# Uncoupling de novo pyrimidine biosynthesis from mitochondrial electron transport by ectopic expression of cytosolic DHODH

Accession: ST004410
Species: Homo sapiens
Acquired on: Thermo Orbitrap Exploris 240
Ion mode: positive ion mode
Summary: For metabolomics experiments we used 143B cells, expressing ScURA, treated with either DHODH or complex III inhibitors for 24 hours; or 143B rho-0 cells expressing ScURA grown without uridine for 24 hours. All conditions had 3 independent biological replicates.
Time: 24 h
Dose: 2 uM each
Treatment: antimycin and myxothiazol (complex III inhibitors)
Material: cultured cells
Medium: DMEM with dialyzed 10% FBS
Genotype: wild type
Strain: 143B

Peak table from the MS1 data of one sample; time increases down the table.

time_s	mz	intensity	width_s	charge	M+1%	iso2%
912	777.799	5.9e4	15	-	-	-
913	654.830	1.7e5	22	-	-	-
913	738.812	8.7e4	19	-	-	-
914	636.793	8.8e4	19	-	-	-
914	694.848	8.5e4	25	-	-	-
915	530.829	1.5e5	23	-	-	-
915	698.794	7.9e4	20	-	-	-
916	716.830	1.6e5	21	-	-	-
916	658.775	7.1e4	14	-	-	-
917	560.810	7.4e4	33	-	-	-
918	614.811	9.5e4	25	-	-	-
919	343.647	1.8e5	30	-	-	-
921	684.812	9.1e4	40	-	-	-
921	685.283	6.9e4	30	-	-	-
923	343.145	6.2e5	35	-	-	-
923	476.828	7.5e4	39	-	-	-
924	622.811	7.1e4	33	-	-	-
925	538.828	1.3e5	41	-	-	-
927	644.793	5.8e4	28	-	-	-
928	706.794	5.9e4	34	-	-	-
929	516.846	1.2e5	44	-	-	-
931	578.847	8.4e4	40	-	-	-
932	392.846	1.5e5	43	-	-	-
933	700.786	6.5e4	30	-	-	-
933	492.802	6.3e4	35	-	-	-
934	454.846	1.3e5	43	-	-	-
934	494.864	8.2e4	47	-	-	-
935	326.874	2.8e5	49	-	-	-
935	217.107	7.2e4	49	-	-	-
936	370.864	1.9e5	47	-	-	-
936	282.910	7.8e4	48	-	-	-
937	554.803	8.1e4	33	-	-	-
937	532.821	7.3e4	34	-	-	-
938	432.864	1.1e5	48	-	-	-
938	448.812	5.8e4	33	-	-	-
940	342.848	1.8e5	31	-	-	-
941	348.882	1.9e5	53	-	-	-
941	386.837	1.2e5	36	-	-	-
941	408.819	9.2e4	32	-	-	-
941	594.821	6.5e4	27	-	-	-
942	364.856	1.2e5	30	-	-	-
943	304.892	9.2e4	49	-	-	-
943	448.838	7.8e4	32	-	-	-
943	410.882	7.4e4	49	-	-	-
944	286.881	5.2e5	51	-	-	-
944	470.820	8.6e4	32	-	-	-
945	302.855	2.7e5	34	-	-	-
945	296.847	9.1e4	33	-	-	-
945	426.856	7.6e4	34	-	-	-
945	274.865	7.4e4	34	-	-	-
945	630.810	7.2e4	28	-	-	-
946	264.899	1.0e6	60	-	-	-
946	484.827	1.7e5	28	-	-	-
946	568.810	9.2e4	32	-	-	-
946	318.829	7.4e4	25	-	-	-
947	590.792	6.3e4	26	-	-	-
950	280.873	5.0e5	36	-	-	-
950	562.802	9.2e4	27	-	-	-
950	584.784	6.8e4	27	-	-	-
951	462.845	4.1e5	33	-	-	-
951	478.819	2.4e5	29	-	-	-
951	500.801	1.0e5	28	-	-	-
951	676.767	6.8e4	26	-	-	-
952	258.891	4.8e5	41	-	-	-
952	546.828	1.5e5	28	-	-	-
952	682.774	9.9e4	30	-	-	-
952	322.890	7.7e4	42	-	-	-
953	202.922	8.3e4	55	-	-	-
955	146.081	6.0e4	233	-	-	-
956	660.792	1.4e5	27	-	-	-
957	440.863	5.5e5	38	-	-	-
957	456.837	2.4e5	34	-	-	-
957	698.749	6.4e4	24	-	-	-
960	193.998	9.1e5	34	-	-	-
960	654.785	8.6e4	24	-	-	-
960	252.144	6.0e4	207	-	-	-
961	236.909	4.5e5	48	-	-	-
961	434.855	2.8e5	38	-	-	-
961	616.828	2.4e5	43	-	-	-
962	418.881	7.8e5	55	-	-	-
962	202.925	6.4e4	60	-	-	-
962	193.998	9.7e5	6	-	-	-
962	610.821	1.1e5	24	-	-	-
963	814.775	5.9e4	30	-	-	-
964	284.171	2.6e5	496	-	-	-
964	412.873	2.6e5	46	-	-	-
964	632.803	9.8e4	25	-	-	-
966	638.810	1.9e5	33	-	-	-
969	396.899	1.1e6	105	-	-	-
969	123.055	1.1e5	244	-	-	-
969	340.894	6.2e4	53	-	-	-
969	302.896	5.9e4	39	-	-	-
970	194.085	8.0e5	44	-	-	-
970	214.927	1.8e5	56	-	-	-
970	588.839	8.8e4	30	-	-	-
971	156.077	6.4e4	51	-	-	-
972	301.942	7.6e4	52	-	-	-
973	594.846	3.2e5	85	-	-	-
975	792.794	8.0e4	41	-	-	-
975	380.301	5.8e4	487	-	-	-
